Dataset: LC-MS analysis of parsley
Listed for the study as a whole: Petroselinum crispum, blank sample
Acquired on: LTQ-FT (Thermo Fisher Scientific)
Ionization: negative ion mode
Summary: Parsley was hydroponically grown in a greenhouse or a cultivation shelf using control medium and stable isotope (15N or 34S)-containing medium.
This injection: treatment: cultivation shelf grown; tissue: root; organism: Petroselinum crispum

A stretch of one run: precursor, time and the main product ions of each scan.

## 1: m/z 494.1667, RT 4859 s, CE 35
    285.3268, 189
    287.1591, 797
    299.3162, 113
    313.3913, 126
    327.2245, 622
    342.9748, 202
    344.4052, 160
    357.2327, 108
    369.3616, 118
    371.0967, 113
    387.3454, 438
    414.4368, 157
    431.1137, 113
    434.2675, 168
    447.9903, 297
    449.4227, 217
    455.4395, 224
    456.2047, 781
    457.2060, 382
    458.2554, 1000
    475.5125, 522
    476.4419, 180

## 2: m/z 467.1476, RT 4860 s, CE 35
    174.9759, 221
    242.1963, 41
    271.0186, 39
    283.1771, 48
    287.1772, 1000
    299.3627, 63
    313.2546, 123
    325.3095, 77
    327.2031, 720
    331.1227, 33
    343.2872, 210
    357.1854, 92
    369.3386, 107
    371.1617, 77
    387.2624, 556
    421.1676, 126
    423.0833, 84
    430.8654, 82
    431.7445, 41
    448.7219, 123
    449.4865, 375
    450.3568, 109

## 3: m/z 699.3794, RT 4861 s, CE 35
    397.1894, 81
    653.2477, 1000
    653.8932, 12

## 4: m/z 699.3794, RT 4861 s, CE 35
    301.1229, 25
    310.3664, 50
    354.6958, 20
    386.3362, 14
    397.3093, 40
    398.3922, 18
    412.0519, 22
    524.0392, 22
    584.3884, 26
    596.4555, 32
    612.7747, 39
    620.2737, 35
    635.6325, 39
    637.2785, 15
    638.8561, 29
    640.9808, 83
    653.3189, 155
    654.3535, 1000
    656.2757, 16
    664.0443, 40
    682.1463, 66
    684.6459, 24

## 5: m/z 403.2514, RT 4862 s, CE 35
    138.0400, 18
    148.8471, 15
    151.0774, 36
    229.1237, 28
    233.2713, 29
    255.2155, 41
    274.8974, 107
    276.2700, 47
    287.2003, 31
    288.8197, 35
    315.1123, 38
    322.9601, 43
    331.1365, 34
    339.2700, 717
    340.9808, 15
    343.6967, 15
    357.2113, 1000
    359.3602, 356
    371.3698, 179
    383.3727, 30
    385.2749, 389
    387.3438, 147

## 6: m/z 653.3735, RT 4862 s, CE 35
    235.1510, 61
    287.2112, 22
    295.3002, 14
    397.2473, 1000
    415.1625, 297
    445.4430, 14
    462.3821, 18
    491.4811, 17
    497.3005, 32
    515.3627, 234
    525.3376, 20
    540.9642, 28
    542.7383, 29
    581.3012, 30
    597.8569, 22
    599.2662, 13
    607.0449, 31
    608.3140, 12
    609.5757, 61
    617.2676, 109
    625.7315, 53
    635.2060, 129

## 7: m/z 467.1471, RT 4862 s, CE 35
    161.0581, 73
    175.1172, 312
    241.2223, 150
    285.2867, 65
    287.3040, 1000
    307.0354, 48
    315.3423, 72
    325.2408, 147
    327.2449, 812
    331.2909, 55
    341.1506, 76
    343.2454, 215
    357.1725, 62
    369.2948, 151
    387.2702, 630
    420.4144, 53
    421.2874, 85
    422.9857, 161
    431.0865, 124
    433.3280, 53
    449.3363, 903
    450.4088, 204

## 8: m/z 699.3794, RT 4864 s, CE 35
    272.0062, 15
    293.1165, 14
    311.0681, 16
    368.3863, 15
    427.4055, 24
    442.2437, 30
    447.4044, 17
    493.5699, 21
    547.5226, 19
    553.4111, 29
    583.1497, 15
    598.2545, 26
    637.3509, 20
    638.3936, 19
    639.0472, 21
    653.6419, 163
    654.3317, 1000
    676.0916, 38
    681.8785, 45
    682.7797, 21
    683.6158, 29
    686.2624, 18

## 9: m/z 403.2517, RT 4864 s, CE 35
    135.0111, 14
    173.0355, 16
    199.9379, 16
    201.1021, 17
    219.2772, 29
    260.7810, 33
    274.7070, 35
    276.7009, 19
    299.3505, 32
    323.2068, 17
    339.3278, 483
    341.4086, 43
    347.0125, 57
    357.1014, 1000
    357.7319, 21
    359.2182, 345
    361.3650, 17
    363.2190, 15
    365.0662, 19
    371.2471, 50
    385.0265, 136
    387.4748, 135

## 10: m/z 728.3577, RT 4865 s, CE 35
    254.1576, 28
    272.2253, 156
    293.2418, 23
    303.3487, 15
    455.3438, 1000
    538.1837, 15
    552.1987, 31
    568.5285, 20
    582.2465, 35
    597.1138, 22
    599.3298, 22
    609.2396, 14
    638.2625, 25
    661.0457, 14
    675.5989, 17
    682.2256, 54
    684.2978, 35
    693.4568, 13
    710.1563, 102
    711.0804, 15
    713.7424, 13
    725.5358, 24

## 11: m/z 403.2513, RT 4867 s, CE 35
    200.0472, 25
    219.0572, 20
    261.0564, 16
    299.0432, 33
    317.1346, 29
    319.0474, 37
    321.8793, 23
    331.3500, 31
    333.0684, 74
    335.0659, 24
    339.3856, 687
    357.1382, 1000
    357.8107, 32
    359.2618, 250
    361.9876, 32
    367.4324, 66
    371.2829, 46
    373.2530, 28
    375.2990, 35
    385.1778, 276
    385.8170, 34
    388.2700, 29

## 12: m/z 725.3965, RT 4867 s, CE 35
    371.4010, 29
    393.3417, 34
    394.7334, 50
    397.1025, 87
    415.4443, 70
    473.3864, 37
    479.2224, 68
    487.0387, 46
    499.5930, 38
    517.2715, 44
    531.3782, 186
    546.9567, 75
    549.2823, 75
    556.1711, 71
    671.7735, 24
    678.2391, 36
    679.2620, 1000
    698.1929, 40
    706.9465, 55
    707.9445, 40
    710.7899, 43
    719.8432, 38

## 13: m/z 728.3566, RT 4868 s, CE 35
    254.0367, 105
    261.1923, 17
    272.0856, 104
    381.2557, 20
    390.9333, 24
    394.8975, 20
    438.2606, 34
    455.3057, 1000
    516.2946, 19
    534.3422, 17
    537.1068, 17
    552.2220, 18
    582.2685, 25
    599.4118, 37
    637.8461, 31
    644.3157, 16
    654.3054, 35
    682.1608, 60
    684.4698, 105
    691.8885, 17
    708.9636, 48
    710.4379, 188

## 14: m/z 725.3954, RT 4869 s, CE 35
    269.2629, 31
    311.3209, 14
    369.2172, 13
    383.0469, 21
    397.2626, 98
    415.2974, 27
    467.2914, 16
    487.1612, 18
    517.1603, 21
    531.3320, 152
    544.9030, 14
    583.3839, 12
    653.3430, 50
    658.1462, 65
    661.4664, 21
    665.1183, 18
    679.3118, 1000
    681.2394, 55
    683.8423, 23
    705.9431, 12
    707.4775, 19
    721.1531, 36

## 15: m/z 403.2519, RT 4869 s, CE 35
    162.9135, 13
    203.1348, 25
    276.3140, 33
    283.0758, 41
    299.0969, 24
    319.1493, 20
    325.3733, 59
    328.9640, 44
    339.3022, 511
    340.1695, 74
    347.2106, 35
    349.0482, 46
    357.2101, 1000
    359.3726, 374
    367.1483, 18
    371.3485, 65
    375.0478, 40
    383.4226, 13
    385.4207, 280
    387.3725, 89
    393.9101, 46
    397.3260, 15

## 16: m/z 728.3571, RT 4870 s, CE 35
    261.1786, 25
    271.0897, 27
    272.1726, 142
    455.4306, 1000
    458.4718, 16
    484.3611, 17
    502.2560, 13
    529.2614, 18
    534.0355, 13
    552.3167, 16
    599.3099, 29
    610.4960, 15
    670.0652, 12
    671.4993, 42
    681.6333, 12
    682.3654, 12
    684.3932, 44
    685.2162, 11
    706.3919, 19
    708.0397, 15
    710.1542, 157
    711.0104, 35

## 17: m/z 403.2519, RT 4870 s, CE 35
    161.0441, 11
    213.1353, 47
    241.0594, 14
    263.1155, 27
    277.2591, 34
    329.2934, 32
    331.2902, 40
    337.9967, 28
    339.1154, 12
    341.2919, 396
    359.2122, 1000
    369.2701, 28
    373.3960, 83
    387.4161, 570
    389.2739, 42
    395.6842, 12

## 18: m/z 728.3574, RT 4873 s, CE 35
    239.2220, 12
    246.2004, 16
    254.0404, 85
    272.1950, 129
    303.2610, 48
    414.2769, 17
    455.4391, 1000
    469.2314, 26
    499.5157, 13
    552.1320, 13
    566.3046, 13
    582.2672, 17
    599.5026, 40
    632.1527, 24
    680.9823, 15
    681.9626, 46
    682.9439, 75
    684.4174, 43
    709.0828, 13
    709.7878, 59
    710.4490, 145
    713.1448, 29

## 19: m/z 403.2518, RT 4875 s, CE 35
    175.9064, 47
    189.1605, 28
    207.1684, 73
    219.1318, 56
    223.1811, 24
    225.0711, 26
    241.2946, 23
    287.2537, 21
    325.2000, 23
    338.2572, 53
    339.3584, 1000
    341.3851, 39
    346.1349, 56
    355.8177, 52
    357.1780, 819
    359.3053, 555
    371.2810, 112
    384.2609, 94
    385.3153, 355
    386.1706, 24
    386.9757, 72
    387.7822, 85

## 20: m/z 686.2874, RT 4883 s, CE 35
    256.2401, 24
    279.2621, 340
    280.2817, 39
    306.0383, 12
    339.1644, 143
    357.1327, 876
    423.3171, 74
    444.2011, 45
    447.2484, 19
    452.3904, 14
    501.2122, 27
    521.5319, 37
    599.3406, 1000
    639.9871, 15
    642.4617, 149
    647.1561, 16
    659.5289, 11
    668.3487, 26

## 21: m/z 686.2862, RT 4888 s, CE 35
    255.2516, 64
    279.2178, 206
    280.3143, 52
    339.0692, 125
    357.1449, 951
    423.3936, 55
    444.2040, 115
    500.1995, 15
    521.4361, 11
    548.3958, 34
    566.6575, 16
    569.1978, 19
    589.9428, 35
    599.3842, 1000
    624.4983, 24
    640.2691, 16
    642.3907, 148
    667.7708, 30
    668.4933, 13

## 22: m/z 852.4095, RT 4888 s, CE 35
    306.0493, 245
    476.0776, 97
    479.4888, 62
    522.2814, 173
    675.5225, 279
    676.5337, 125
    679.1931, 218
    688.9824, 92
    701.1895, 75
    729.3633, 61
    745.7295, 60
    753.1582, 63
    773.2267, 79
    775.3226, 52
    800.1017, 52
    805.9814, 674
    808.5234, 1000
    809.4502, 82
    810.9581, 291
    823.5134, 80
    834.2930, 292
    834.9855, 317

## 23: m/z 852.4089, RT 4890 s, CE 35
    273.0206, 137
    306.0871, 1000
    438.0472, 95
    555.1813, 145
    594.2560, 250
    623.4940, 166
    648.4254, 326
    651.6944, 226
    658.5833, 248
    674.7173, 422
    724.9109, 103
    764.2832, 270
    789.3098, 115
    790.4124, 167
    806.4984, 161
    808.5010, 720
    809.6292, 541
    816.2889, 352
    818.5673, 142
    820.2572, 126
    827.1093, 160
    834.2230, 546

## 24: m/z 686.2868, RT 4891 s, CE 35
    260.3286, 14
    279.3447, 172
    280.3087, 31
    327.3834, 11
    339.1553, 100
    357.2401, 959
    423.3513, 23
    444.2100, 51
    515.9955, 22
    568.4438, 15
    599.3079, 1000
    607.2205, 12
    618.4125, 10
    624.5522, 17
    640.6852, 24
    642.4469, 152
    667.8862, 13
    677.5788, 19

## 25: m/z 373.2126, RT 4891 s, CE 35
    193.1513, 31
    203.0786, 25
    219.0405, 10
    221.1228, 87
    232.1483, 10
    245.1971, 43
    246.1300, 52
    260.2117, 15
    274.2452, 12
    290.1898, 165
    303.2427, 466
    312.1715, 20
    328.2765, 57
    329.2563, 57
    345.3660, 688
    355.2587, 1000
    356.1169, 16

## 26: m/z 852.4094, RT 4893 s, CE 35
    306.2058, 837
    401.3621, 177
    412.3099, 129
    433.3827, 135
    555.2470, 234
    568.5206, 229
    577.4343, 156
    594.4280, 195
    648.4384, 200
    671.5720, 229
    675.9169, 385
    711.6805, 126
    723.7134, 179
    742.4359, 342
    756.4996, 308
    788.8206, 200
    805.6083, 316
    808.7417, 1000
    809.4112, 131
    813.1400, 229
    816.8078, 373
    834.4329, 560

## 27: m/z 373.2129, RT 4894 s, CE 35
    193.0003, 36
    203.1048, 32
    204.1918, 20
    221.0271, 93
    243.1469, 10
    245.1524, 67
    246.1121, 64
    248.2361, 15
    274.1815, 11
    288.1578, 30
    290.1628, 193
    303.3025, 538
    327.2971, 26
    328.1991, 104
    329.2246, 49
    330.3182, 12
    337.3867, 16
    345.2940, 773
    355.2770, 1000

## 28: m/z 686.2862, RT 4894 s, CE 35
    255.2150, 102
    279.3367, 290
    280.3247, 19
    339.1775, 38
    357.1584, 1000
    382.4357, 12
    405.4789, 35
    423.2101, 48
    444.1117, 45
    501.2302, 21
    521.2862, 12
    557.3508, 11
    599.3635, 937
    639.9400, 12
    642.3641, 223
    650.1779, 22
    658.5965, 16
    668.0702, 15

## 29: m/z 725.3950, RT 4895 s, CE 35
    305.0729, 11
    329.3716, 11
    383.1912, 14
    397.1551, 94
    431.5009, 20
    503.4847, 16
    513.5024, 14
    531.4639, 79
    679.2723, 1000
    681.1857, 40
    704.9154, 10
    707.6958, 13

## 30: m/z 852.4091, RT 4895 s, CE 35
    306.0868, 1000
    348.2289, 75
    425.8641, 95
    454.4263, 66
    476.4778, 135
    481.9644, 72
    516.2232, 151
    520.1439, 66
    637.5272, 68
    691.5974, 143
    700.3154, 76
    760.7219, 143
    774.3958, 157
    777.3682, 91
    789.8536, 109
    807.1418, 134
    808.4793, 634
    810.7599, 71
    816.6054, 280
    819.4022, 115
    829.7979, 149
    834.6257, 317

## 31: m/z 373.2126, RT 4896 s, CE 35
    193.0808, 34
    203.1223, 30
    205.1400, 10
    219.1688, 15
    221.1901, 97
    232.2665, 23
    245.1927, 42
    246.1747, 63
    272.3227, 11
    274.1054, 15
    288.1909, 31
    290.1909, 164
    303.2964, 425
    311.2702, 11
    312.2539, 20
    327.3220, 28
    328.1992, 75
    329.1597, 53
    345.2815, 821
    355.2740, 1000
    356.2221, 17

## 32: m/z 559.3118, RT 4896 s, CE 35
    200.7987, 11
    253.0849, 90
    277.2455, 783
    431.3026, 54
    434.8815, 11
    457.1640, 66
    495.9092, 13
    497.6852, 18
    502.3929, 17
    513.1695, 1000
    532.3218, 11
    541.1689, 35
    545.4983, 14
    549.8973, 19

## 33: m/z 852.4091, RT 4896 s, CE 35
    306.2380, 692
    307.2927, 390
    482.1844, 311
    540.5427, 323
    599.5215, 336
    671.6222, 986
    701.7085, 391
    703.3449, 364
    718.5324, 333
    733.2498, 883
    734.4543, 256
    736.8168, 498
    741.8026, 491
    763.6857, 277
    772.5643, 458
    779.1596, 479
    783.0494, 274
    806.4763, 332
    808.7516, 579
    809.7576, 1000
    824.7905, 305
    835.3767, 643

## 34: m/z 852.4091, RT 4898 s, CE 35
    272.1684, 135
    306.1180, 233
    409.4464, 49
    569.1664, 120
    591.4113, 72
    623.5482, 70
    675.0649, 112
    683.0844, 245
    727.4919, 89
    732.0015, 71
    738.5867, 47
    758.7320, 60
    768.6147, 54
    770.7330, 47
    791.2770, 46
    806.2222, 384
    808.4158, 1000
    809.7206, 312
    814.6859, 108
    816.6304, 168
    823.6114, 75
    833.3620, 239

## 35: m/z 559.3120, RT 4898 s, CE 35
    253.1266, 112
    277.3330, 808
    304.1234, 18
    345.1830, 14
    398.3629, 16
    399.1578, 21
    403.4413, 12
    444.4157, 18
    455.1202, 43
    456.3753, 11
    457.1471, 33
    465.3073, 25
    467.6691, 19
    468.3531, 20
    475.2616, 13
    487.3244, 20
    513.1778, 1000
    521.0173, 28
    523.4453, 69
    527.2938, 14
    541.4067, 43
    542.1359, 43

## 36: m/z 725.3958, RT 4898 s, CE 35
    275.0732, 34
    351.1149, 26
    397.1113, 133
    437.3759, 25
    469.5152, 58
    477.5290, 20
    483.4850, 28
    487.1451, 30
    500.6686, 41
    503.2457, 32
    531.1664, 186
    546.2596, 24
    549.3104, 58
    601.3022, 29
    605.8820, 37
    637.1229, 22
    679.2737, 1000
    681.5012, 56
    701.7786, 36
    702.7673, 62
    706.2939, 37
    706.9931, 62

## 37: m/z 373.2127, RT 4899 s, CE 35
    179.0276, 11
    193.1043, 31
    203.1073, 34
    204.0947, 12
    221.0501, 95
    245.2266, 75
    246.1213, 71
    285.7647, 10
    288.2432, 15
    290.1467, 180
    303.3316, 506
    312.2479, 10
    327.2118, 16
    328.2344, 89
    329.1541, 42
    330.3446, 16
    337.2837, 27
    345.2838, 801
    355.2730, 1000
    356.2937, 43

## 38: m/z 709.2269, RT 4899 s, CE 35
    335.1224, 21
    342.2095, 10
    452.3538, 12
    456.2605, 43
    471.3127, 1000
    493.3983, 19
    496.2814, 12
    515.0608, 800
    551.5860, 12
    553.6946, 12
    558.5153, 23
    586.3485, 13
    626.7032, 19
    664.4620, 20
    665.1273, 31
    690.6598, 14
    691.4328, 40

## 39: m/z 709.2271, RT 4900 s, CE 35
    307.1487, 24
    309.3272, 14
    379.3453, 15
    387.3294, 13
    456.3638, 14
    461.7945, 10
    466.2590, 23
    471.3371, 1000
    501.2653, 16
    515.1423, 794
    582.4805, 11
    646.6912, 17
    649.5746, 16
    665.2445, 28
    689.8576, 16
    690.9526, 11
    693.0590, 17

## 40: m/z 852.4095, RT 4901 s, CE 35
    255.8439, 324
    272.0174, 169
    305.9556, 475
    520.2827, 167
    526.0847, 293
    631.5715, 172
    658.2735, 212
    676.7986, 276
    681.7787, 337
    711.4122, 287
    718.1423, 161
    735.3371, 601
    742.4529, 258
    764.2568, 724
    789.8651, 177
    806.2344, 422
    808.3515, 1000
    809.3388, 361
    816.1919, 360
    822.9709, 355
    834.3941, 981
    837.9709, 568

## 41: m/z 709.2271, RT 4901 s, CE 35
    385.2288, 27
    432.0903, 15
    433.1667, 37
    454.2886, 18
    457.4159, 23
    471.1949, 598
    472.2449, 865
    483.2891, 33
    515.0832, 400
    516.1115, 1000
    555.0578, 43
    562.9857, 17
    624.0501, 22
    628.2620, 64
    650.7531, 23
    655.2538, 15
    663.8730, 62
    665.7209, 20
    672.4449, 25
    682.4507, 33
    691.6575, 38
    703.3807, 18

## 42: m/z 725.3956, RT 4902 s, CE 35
    229.2449, 24
    241.1231, 20
    341.0729, 58
    383.3278, 78
    393.4202, 41
    396.9744, 24
    471.1772, 27
    475.2487, 64
    477.5262, 38
    517.5143, 29
    531.2930, 340
    568.4431, 20
    598.1745, 55
    650.9011, 96
    653.5940, 25
    679.3152, 1000
    681.2710, 88
    696.2712, 36
    697.6573, 39
    705.6315, 46
    707.1372, 40
    707.7840, 26

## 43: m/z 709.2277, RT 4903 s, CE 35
    378.7631, 14
    456.2868, 20
    471.3746, 1000
    511.7909, 17
    515.0774, 769
    690.7155, 10

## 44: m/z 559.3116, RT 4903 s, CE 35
    235.1273, 11
    245.0036, 14
    253.1552, 108
    277.3344, 915
    339.1436, 14
    431.3826, 13
    439.4684, 14
    446.3853, 11
    487.1523, 11
    503.3846, 15
    513.0887, 1000
    515.0764, 23
    523.1550, 35
    524.5544, 16
    541.4330, 23
    544.3928, 13

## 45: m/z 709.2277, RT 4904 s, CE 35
    307.1086, 10
    313.0443, 12
    322.1642, 12
    457.2014, 25
    458.3239, 16
    471.2792, 819
    472.3141, 1000
    483.3001, 14
    511.6646, 11
    512.9235, 34
    515.0660, 755
    516.1557, 957
    566.6743, 19
    572.4340, 13
    618.4479, 12
    631.2754, 19
    658.3948, 12
    662.5536, 10
    665.9288, 13
    678.5430, 11
    691.6918, 30
    692.3888, 23

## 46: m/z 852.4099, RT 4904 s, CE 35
    306.1274, 1000
    434.4167, 92
    564.3578, 99
    638.1625, 58
    674.6567, 83
    691.5911, 110
    694.1546, 88
    703.0671, 89
    751.7147, 105
    764.0892, 65
    769.4234, 219
    788.4830, 60
    797.5251, 70
    805.6715, 252
    806.5639, 179
    808.0452, 288
    808.6972, 446
    809.6191, 334
    813.8760, 80
    834.4847, 227
    835.1888, 105
    838.3443, 85

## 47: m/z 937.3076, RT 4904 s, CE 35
    661.3614, 90
    773.3654, 15
    781.2997, 10
    799.2843, 1000

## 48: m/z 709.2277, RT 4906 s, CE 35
    456.2357, 15
    471.3013, 1000
    514.5455, 36
    515.2150, 612

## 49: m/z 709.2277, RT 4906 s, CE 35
    284.2316, 16
    379.2584, 18
    457.2820, 25
    471.2371, 495
    472.2386, 1000
    484.2068, 19
    515.1182, 431
    516.1880, 684
    599.4879, 25
    630.4468, 13
    638.2055, 10
    647.0961, 16
    664.0203, 19
    665.1735, 19
    674.3137, 16
    691.7684, 39
    692.6293, 15

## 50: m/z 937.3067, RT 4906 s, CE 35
    661.3264, 125
    761.1396, 11
    799.3129, 1000
    799.9415, 10

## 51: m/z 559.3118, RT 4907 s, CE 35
    178.1529, 10
    236.8706, 12
    241.0030, 12
    253.1072, 112
    277.2957, 982
    303.9699, 35
    379.4167, 59
    398.9514, 15
    410.0820, 15
    485.2576, 18
    488.2031, 11
    509.5022, 10
    513.2491, 1000
    515.3646, 41
    523.3025, 58
    524.4333, 20
    532.3781, 10
    541.5239, 27
    544.1890, 12

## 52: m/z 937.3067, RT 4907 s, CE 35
    661.3216, 35
    662.3815, 75
    731.7199, 13
    773.3251, 13
    774.2735, 14
    799.3244, 860
    800.3318, 1000

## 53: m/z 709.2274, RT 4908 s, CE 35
    456.2964, 31
    471.2526, 1000
    513.7209, 15
    515.0651, 852

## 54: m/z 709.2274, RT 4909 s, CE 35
    471.2420, 1000
    472.2938, 555
    501.1471, 12
    511.2802, 10
    512.2435, 14
    515.0667, 942
    516.1726, 465
    666.1514, 19

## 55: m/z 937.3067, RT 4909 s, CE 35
    661.3532, 132
    799.3011, 1000

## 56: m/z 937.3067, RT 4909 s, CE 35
    661.2903, 90
    662.3572, 128
    773.3563, 11
    799.2736, 847
    800.2930, 1000
    919.9976, 13

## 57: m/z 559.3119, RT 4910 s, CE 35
    166.8589, 16
    243.9896, 40
    253.1532, 53
    277.3286, 723
    305.7015, 20
    378.3755, 26
    389.2319, 38
    401.1235, 20
    414.2737, 36
    438.8314, 40
    445.1339, 33
    467.4322, 23
    471.4479, 57
    483.3240, 24
    490.4785, 29
    491.0835, 24
    503.5743, 22
    505.4667, 15
    513.2394, 1000
    515.3104, 88
    522.9070, 99
    526.4636, 17

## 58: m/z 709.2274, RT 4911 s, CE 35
    307.1687, 11
    456.3934, 26
    471.2782, 1000
    515.1300, 708

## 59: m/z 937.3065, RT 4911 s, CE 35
    661.3089, 193
    773.3347, 16
    799.2876, 1000

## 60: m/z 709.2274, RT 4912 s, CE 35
    285.2579, 24
    360.1723, 15
    379.2006, 46
    456.2376, 16
    471.2744, 1000
    472.3150, 759
    501.4307, 12
    515.0654, 884
    516.1628, 792
    528.6857, 10
    622.2321, 12
    663.6444, 14
    666.2943, 13
    677.2546, 16
    691.3707, 24
    692.7007, 18
